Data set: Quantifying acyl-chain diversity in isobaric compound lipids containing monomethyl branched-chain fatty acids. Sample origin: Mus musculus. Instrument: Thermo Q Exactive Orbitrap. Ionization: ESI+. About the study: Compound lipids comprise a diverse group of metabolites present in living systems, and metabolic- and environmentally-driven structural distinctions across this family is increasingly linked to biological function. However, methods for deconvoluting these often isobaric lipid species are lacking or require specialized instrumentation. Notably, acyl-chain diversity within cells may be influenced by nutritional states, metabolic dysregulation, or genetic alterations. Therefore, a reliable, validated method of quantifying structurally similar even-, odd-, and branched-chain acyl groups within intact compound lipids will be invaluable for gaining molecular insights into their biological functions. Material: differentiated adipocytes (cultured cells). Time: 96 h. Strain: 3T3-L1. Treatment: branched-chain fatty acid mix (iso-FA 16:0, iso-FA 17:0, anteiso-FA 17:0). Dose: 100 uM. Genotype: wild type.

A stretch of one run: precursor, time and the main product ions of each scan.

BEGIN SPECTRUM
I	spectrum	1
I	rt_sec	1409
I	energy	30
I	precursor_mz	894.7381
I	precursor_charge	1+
92.008;1.00,97.101;0.58,823.732;0.57,851.843;0.56
95.086;0.55,175.887;0.55,653.534;0.54,572.875;0.53
109.102;0.50,294.926;0.50
END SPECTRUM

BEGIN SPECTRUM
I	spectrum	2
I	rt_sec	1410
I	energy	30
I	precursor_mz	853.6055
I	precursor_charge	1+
80.948;1.00,92.008;0.44,795.648;0.29,680.513;0.17
121.102;0.17,416.019;0.16,441.920;0.15,122.035;0.13
94.024;0.13,77.895;0.12
END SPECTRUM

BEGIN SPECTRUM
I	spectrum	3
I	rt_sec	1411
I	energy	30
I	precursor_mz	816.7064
95.085;1.00,545.454;0.83,109.101;0.79,67.054;0.63
81.070;0.58,484.133;0.50,83.085;0.47,123.117;0.39
142.949;0.38,92.012;0.35
END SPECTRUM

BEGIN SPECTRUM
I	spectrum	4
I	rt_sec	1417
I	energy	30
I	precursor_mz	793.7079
92.011;1.00,522.449;0.58,733.535;0.42,439.711;0.39
81.070;0.38,135.117;0.37,122.104;0.36,279.825;0.35
88.886;0.35,178.034;0.34
END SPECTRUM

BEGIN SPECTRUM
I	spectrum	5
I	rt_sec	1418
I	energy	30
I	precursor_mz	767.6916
81.070;1.00,522.459;0.88,279.349;0.76,235.907;0.73
176.803;0.72,67.054;0.67
END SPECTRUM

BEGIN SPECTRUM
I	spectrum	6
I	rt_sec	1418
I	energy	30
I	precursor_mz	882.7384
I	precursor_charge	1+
109.101;1.00,92.012;0.72,92.006;0.55,81.070;0.45
97.101;0.36,67.054;0.33,83.086;0.33,805.249;0.31
95.086;0.30,118.997;0.30
END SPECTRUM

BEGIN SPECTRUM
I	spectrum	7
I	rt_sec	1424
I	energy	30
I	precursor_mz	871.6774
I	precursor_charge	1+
871.669;1.00,92.010;0.92,631.957;0.84,382.176;0.70
209.845;0.60,146.995;0.60,200.211;0.57
END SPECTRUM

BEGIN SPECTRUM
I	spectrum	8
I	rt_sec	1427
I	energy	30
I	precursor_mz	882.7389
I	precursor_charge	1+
92.011;1.00,95.085;0.80,109.101;0.59,766.127;0.53
81.070;0.51,647.840;0.51,629.744;0.50,383.303;0.46
83.085;0.43,67.054;0.42
END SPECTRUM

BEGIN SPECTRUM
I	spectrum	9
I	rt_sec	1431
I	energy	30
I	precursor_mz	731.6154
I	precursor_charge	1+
731.608;1.00,57.070;0.45,92.011;0.44,157.866;0.43
143.832;0.39,117.885;0.37,124.053;0.36,114.084;0.35
81.110;0.32
END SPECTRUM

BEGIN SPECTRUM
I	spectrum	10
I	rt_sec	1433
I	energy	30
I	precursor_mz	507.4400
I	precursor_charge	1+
507.447;1.00,95.086;1.00,57.070;0.63,109.101;0.58
88.112;0.48,92.013;0.46,69.070;0.43,213.148;0.38
121.102;0.37,191.043;0.35
END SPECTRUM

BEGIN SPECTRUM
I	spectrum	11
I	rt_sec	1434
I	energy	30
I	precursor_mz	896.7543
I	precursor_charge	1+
109.101;1.00,92.009;0.88,95.085;0.56,564.616;0.50
422.866;0.46,355.817;0.44,501.579;0.43,706.282;0.43
697.171;0.43,180.220;0.41
END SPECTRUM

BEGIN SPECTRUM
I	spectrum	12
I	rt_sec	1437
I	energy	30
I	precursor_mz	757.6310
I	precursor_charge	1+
92.012;1.00,757.625;0.60,88.916;0.35,339.847;0.32
711.349;0.32,509.453;0.31,296.212;0.30,95.085;0.29
121.003;0.27
END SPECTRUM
